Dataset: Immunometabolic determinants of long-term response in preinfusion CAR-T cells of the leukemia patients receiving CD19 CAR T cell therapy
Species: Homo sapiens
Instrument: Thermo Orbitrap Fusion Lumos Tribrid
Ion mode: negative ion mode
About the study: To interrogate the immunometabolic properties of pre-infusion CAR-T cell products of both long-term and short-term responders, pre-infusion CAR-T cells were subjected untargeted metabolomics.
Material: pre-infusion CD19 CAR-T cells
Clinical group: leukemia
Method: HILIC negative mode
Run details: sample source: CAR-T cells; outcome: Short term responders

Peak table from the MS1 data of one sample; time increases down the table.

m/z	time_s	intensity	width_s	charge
773.5348	61	1.9e5	3	-
234.9759	61	1.5e5	3	-
285.2070	61	1.5e5	2	-
185.1184	61	1.5e5	5	-
199.1348	61	1.4e5	3	-
291.9888	61	1.4e5	2	-
355.1683	61	1.3e5	3	-
199.0984	61	1.3e5	5	-
313.2386	61	1.3e5	3	-
185.0819	61	1.3e5	13	-
99.0452	61	1.2e5	3	-
491.3591	61	1.2e5	2	-
155.0714	61	1.2e5	4	-
273.1344	61	1.2e5	3	-
229.1442	61	1.2e5	3	-
211.1339	61	1.2e5	3	-
257.1394	61	1.1e5	3	-
215.0922	61	1.1e5	6	-
214.1443	61	1.1e5	9	-
405.2861	61	1.0e5	2	-
173.1184	61	1.0e5	5	-
257.1756	61	9.9e4	3	-
187.1341	61	9.4e4	2	-
227.1287	61	9.1e4	2	-
113.0608	61	9.1e4	14	-
171.0662	61	8.8e4	26	-
178.8807	61	8.7e4	15	-
283.1913	61	8.7e4	3	-
253.1445	61	8.2e4	3	-
317.1606	61	8.1e4	2	-
213.0552	61	8.1e4	2	-
229.1079	61	7.8e4	3	-
169.0870	61	7.7e4	32	-
352.2131	61	7.6e4	2	-
211.0976	61	7.6e4	3	-
201.0774	61	7.3e4	7	-
243.1238	61	7.3e4	4	-
183.1026	61	7.0e4	8	-
201.1506	61	6.7e4	2	-
145.0870	61	6.5e4	14	-
201.1140	61	6.3e4	6	-
97.0659	61	6.1e4	5	-
255.1238	61	6.0e4	2	-
227.0923	61	5.9e4	3	-
257.1032	61	5.7e4	4	-
159.1026	61	5.6e4	12	-
329.1609	61	5.6e4	2	-
146.0248	61	5.4e4	14	-
315.1449	61	5.4e4	3	-
97.0295	61	5.3e4	16	-
213.0773	61	5.2e4	5	-
115.0764	61	5.0e4	3	-
341.2697	61	4.9e4	3	-
273.0976	61	4.9e4	5	-
125.0357	61	4.9e4	15	-
180.8783	61	4.8e4	5	-
197.0818	61	4.7e4	15	-
771.5188	61	4.6e4	3	-
141.0920	61	4.5e4	5	-
287.1136	61	4.5e4	3	-
127.0765	61	4.0e4	19	-
153.0921	61	3.9e4	3	-
331.1763	61	3.8e4	3	-
357.1916	61	3.8e4	5	-
157.0619	61	3.0e4	14	-
144.0302	61	3.0e4	20	-
153.0557	61	3.0e4	15	-
750.5437	62	2.8e5	3	-
201.9587	62	1.9e5	5	-
774.5429	62	1.5e5	2	1
716.5249	62	1.4e5	3	1
740.5247	62	1.3e5	2	1
776.5577	62	1.2e5	2	-
155.8742	62	1.2e5	3	-
267.0905	62	1.2e5	4	-
772.5298	62	9.9e4	2	-
765.5282	62	9.2e4	2	-
714.5099	62	8.7e4	2	-
111.0451	62	6.4e4	13	-
447.1347	62	5.8e4	3	-
432.9536	62	5.0e4	14	-
788.5232	62	5.0e4	3	-
112.0404	62	4.8e4	18	-
279.3759	62	3.8e4	11	-
169.0509	62	3.7e4	15	-
125.0608	62	3.6e4	15	-
770.5698	62	3.2e4	2	-
265.0747	63	1.3e5	5	-
312.8228	63	8.7e4	17	-
125.0244	63	3.6e4	19	-
341.9659	63	2.0e5	12	1
687.5453	63	8.8e4	4	-
157.9009	63	7.3e4	4	-
140.0353	63	5.4e4	17	-
733.5513	63	5.3e4	3	-
171.0776	63	5.0e4	11	-
127.0035	63	2.9e4	6	-
88.0040	64	2.3e5	32	-
202.0457	64	8.8e4	3	-
348.9743	64	8.2e4	6	-
474.9640	64	6.7e4	15	1
110.0248	64	5.1e4	18	-
87.0451	64	4.9e4	16	-
156.0302	64	4.7e4	10	-
176.8746	64	4.0e4	2	-
220.8867	64	3.2e4	13	-
123.0563	64	2.6e4	7	-
297.9590	64	2.6e4	5	-
115.0512	64	5.2e4	17	-
526.2602	64	3.1e4	3	-
242.9596	64	3.1e4	4	-
157.0256	64	3.0e4	15	-
74.0247	64	2.8e4	13	-
126.0310	64	2.6e4	15	-
154.0986	65	1.4e5	12	-
268.9631	65	9.5e4	11	-
109.0408	65	5.8e4	41	-
161.0456	65	4.8e4	17	-
163.0253	65	2.8e4	12	-
128.0353	65	1.5e5	19	-
153.8686	65	7.3e4	6	-
155.8657	66	5.4e4	4	-
163.0401	66	2.8e4	16	-
118.0411	66	2.6e4	12	-
154.0509	66	2.6e4	15	-
135.8947	66	6.9e4	6	-
86.0247	66	3.5e4	25	-
230.8696	66	3.2e4	4	-
136.8917	67	1.7e5	7	-
103.0401	67	9.9e4	17	-
200.8596	67	6.9e4	5	-
425.1237	67	4.5e4	36	-
143.0462	67	3.7e4	33	-
100.0040	67	2.5e5	3	-
97.0407	67	5.1e4	21	-
288.9753	67	3.4e4	17	-
156.9908	67	3.4e4	13	-
197.8082	67	3.3e4	4	-
150.0561	67	2.7e4	11	-
263.9496	68	2.4e5	11	1
244.9757	68	9.0e4	12	-
260.1282	68	5.3e4	3	-
404.0156	68	5.1e4	5	-
212.9107	68	5.0e4	10	-
156.9985	68	4.9e4	14	-
432.2584	68	4.2e4	6	-
162.0421	68	3.9e4	20	-
224.0929	68	3.7e4	12	-
137.8919	68	2.7e4	4	-
180.0419	68	2.6e4	12	-
116.9209	69	2.0e5	10	-
98.9391	69	1.9e5	9	-
213.9635	69	1.7e5	6	-
142.9441	69	1.7e5	11	-
128.9497	69	1.2e5	10	-
102.9320	69	1.2e5	10	-
174.9339	69	1.1e5	44	-
288.0089	69	1.0e5	9	-
113.9262	69	8.4e4	10	-
133.9236	69	7.9e4	10	-
197.0934	69	7.5e4	16	-
120.0165	69	6.3e4	12	-
473.7714	69	4.8e4	7	-
80.9743	69	4.5e4	8	-
89.0213	69	4.3e4	17	-
89.8136	69	4.2e4	7	-
78.9590	69	4.0e4	12	-
136.0404	69	3.4e4	16	-
168.0667	69	3.2e4	11	-
245.1032	69	3.1e4	9	-
215.1029	69	2.9e4	11	-
275.0358	69	2.9e4	9	-
195.1387	69	2.6e4	15	-
116.9343	69	2.2e5	7	-
95.0251	69	1.9e5	26	-
289.0868	69	1.4e5	4	-
127.0401	69	1.0e5	23	-
249.0320	69	9.8e4	5	-
76.9700	69	8.4e4	14	-
117.9191	69	5.3e4	10	-
264.9399	69	5.3e4	10	-
323.9610	69	5.2e4	10	-
124.0404	69	4.6e4	14	-
120.0203	69	4.2e4	16	-
130.0510	69	3.7e4	15	-
204.9722	69	3.6e4	12	-
201.9865	69	3.4e4	11	-
461.7627	69	3.3e4	7	-
130.0256	69	2.7e4	11	-
213.0553	70	8.5e4	5	-
85.0060	70	3.6e4	10	-
154.0258	70	2.6e4	21	-
160.9432	70	2.6e4	6	-
100.0040	70	2.7e5	11	-
108.9963	70	5.7e4	10	-
144.0666	70	5.0e4	21	-
83.0502	70	4.4e4	17	-
268.1303	70	2.9e4	13	-
150.0422	70	2.8e4	6	-
201.1504	70	2.6e4	5	-
